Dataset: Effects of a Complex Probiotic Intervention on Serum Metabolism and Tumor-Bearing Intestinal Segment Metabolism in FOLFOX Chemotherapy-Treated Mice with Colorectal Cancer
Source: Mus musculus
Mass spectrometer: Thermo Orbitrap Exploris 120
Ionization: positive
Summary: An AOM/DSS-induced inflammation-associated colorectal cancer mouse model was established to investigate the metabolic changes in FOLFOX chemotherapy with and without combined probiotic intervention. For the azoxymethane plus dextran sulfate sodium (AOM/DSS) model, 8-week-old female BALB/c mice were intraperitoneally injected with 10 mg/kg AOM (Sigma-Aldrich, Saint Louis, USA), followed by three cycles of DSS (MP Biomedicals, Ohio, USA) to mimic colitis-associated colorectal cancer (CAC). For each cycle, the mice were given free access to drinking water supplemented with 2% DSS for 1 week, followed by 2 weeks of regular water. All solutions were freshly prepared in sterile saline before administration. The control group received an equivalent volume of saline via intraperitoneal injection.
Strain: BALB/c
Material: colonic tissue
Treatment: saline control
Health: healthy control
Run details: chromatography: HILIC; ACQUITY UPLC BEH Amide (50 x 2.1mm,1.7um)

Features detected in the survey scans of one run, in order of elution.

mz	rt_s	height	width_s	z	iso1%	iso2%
791.445	103	3.7e5	3	-	-	-
552.342	103	3.3e5	3	-	-	-
697.523	103	2.8e5	3	-	-	-
356.278	103	2.4e5	5	-	-	-
727.515	103	2.3e5	3	-	-	-
761.630	103	2.0e5	4	-	-	-
175.895	103	1.8e5	4	-	-	-
518.360	104	2.7e6	5	1	31	-
514.327	104	1.4e6	5	-	-	-
87.044	104	1.2e6	4	-	-	-
530.300	104	7.5e5	4	-	-	-
104.992	104	5.6e5	16	-	-	-
154.167	104	5.0e5	3	-	-	-
200.996	104	3.7e5	18	-	-	-
126.591	104	2.9e5	3	-	-	-
76.618	104	2.6e5	4	-	-	-
344.279	105	2.4e6	5	1	24	-
999.710	105	1.3e6	3	1	44	-
997.695	105	1.0e6	4	1	47	-
1009.702	105	9.2e5	3	-	-	-
1182.909	105	9.0e5	3	-	-	-
1049.688	105	6.7e5	4	1	63	-
166.051	105	6.4e5	16	-	-	-
512.308	105	6.0e5	5	-	-	-
1168.893	105	5.1e5	3	-	-	-
526.328	105	4.9e5	6	-	-	-
1047.675	105	9.4e5	3	1	56	-
995.683	105	7.0e5	3	-	-	-
148.075	105	4.6e5	3	-	-	-
174.148	105	2.8e5	3	-	-	-
222.055	105	2.1e5	7	-	-	-
955.650	106	2.1e6	3	1	64	-
1023.677	106	1.8e6	4	1	51	35
231.170	106	1.7e6	7	-	-	-
673.529	106	9.7e5	5	-	-	-
109.522	106	7.3e5	3	-	-	-
981.662	106	6.1e5	3	-	-	-
510.295	106	5.4e5	4	-	-	-
1007.639	106	5.2e5	3	-	-	-
953.635	107	2.0e6	3	1	47	-
967.650	107	1.8e6	4	1	50	-
528.307	107	1.4e6	5	1	38	-
951.618	107	9.6e5	4	1	69	-
965.632	107	8.1e5	3	-	-	-
105.075	107	5.6e5	3	-	-	-
562.335	107	5.6e5	3	-	-	-
538.396	107	3.2e6	5	1	20	-
106.632	107	3.2e6	3	-	-	-
106.743	107	1.6e6	3	-	-	-
1001.691	107	1.6e6	3	1	65	-
104.851	107	1.4e6	4	-	-	-
831.692	107	8.8e5	5	-	-	-
104.962	107	7.8e5	3	-	-	-
103.293	107	7.1e5	3	-	-	-
530.324	107	6.7e5	5	-	-	-
342.264	107	6.2e5	4	-	-	-
989.598	107	5.6e5	3	-	-	-
120.211	107	5.6e5	3	-	-	-
103.181	107	5.3e5	3	-	-	-
949.596	107	5.1e5	4	-	-	-
542.299	107	4.9e5	5	-	-	-
106.855	107	4.5e5	3	-	-	-
116.077	107	4.4e5	5	-	-	-
118.314	107	3.2e5	3	-	-	-
941.633	108	3.0e6	4	1	66	-
558.322	108	1.5e6	5	-	-	-
476.312	108	1.5e6	7	1	29	-
120.087	108	1.3e6	5	-	-	-
707.435	108	1.0e6	3	-	-	-
103.069	108	1.0e6	4	-	-	-
999.676	108	1.0e6	3	-	-	-
118.056	108	7.4e5	3	-	-	-
116.079	108	6.8e5	4	-	-	-
537.402	108	6.3e5	4	-	-	-
580.434	108	5.6e5	3	-	-	-
155.009	108	5.0e5	7	-	-	-
120.085	108	4.8e5	7	-	-	-
975.675	109	2.4e6	3	1	48	-
101.960	109	8.0e5	3	-	-	-
446.305	109	6.6e5	7	-	-	-
829.677	109	6.1e5	8	-	-	-
114.649	109	6.1e5	3	-	-	-
240.232	109	6.0e5	3	-	-	-
109.573	109	3.7e5	5	-	-	-
102.071	109	3.5e5	3	-	-	-
100.179	109	1.6e6	4	-	-	-
484.278	109	1.1e6	5	-	-	-
500.254	109	9.3e5	5	-	-	-
100.290	109	8.2e5	3	-	-	-
923.583	109	7.5e5	3	-	-	-
578.418	109	7.3e5	3	-	-	-
490.268	109	6.7e5	7	-	-	-
533.325	109	6.5e5	5	-	-	-
618.484	109	5.4e5	3	-	-	-
97.288	110	3.0e6	3	-	-	-
606.484	110	7.4e5	4	-	-	-
913.601	110	5.5e5	3	-	-	-
155.013	110	4.3e5	5	-	-	-
757.622	110	4.1e5	3	-	-	-
572.371	111	2.7e6	4	1	28	-
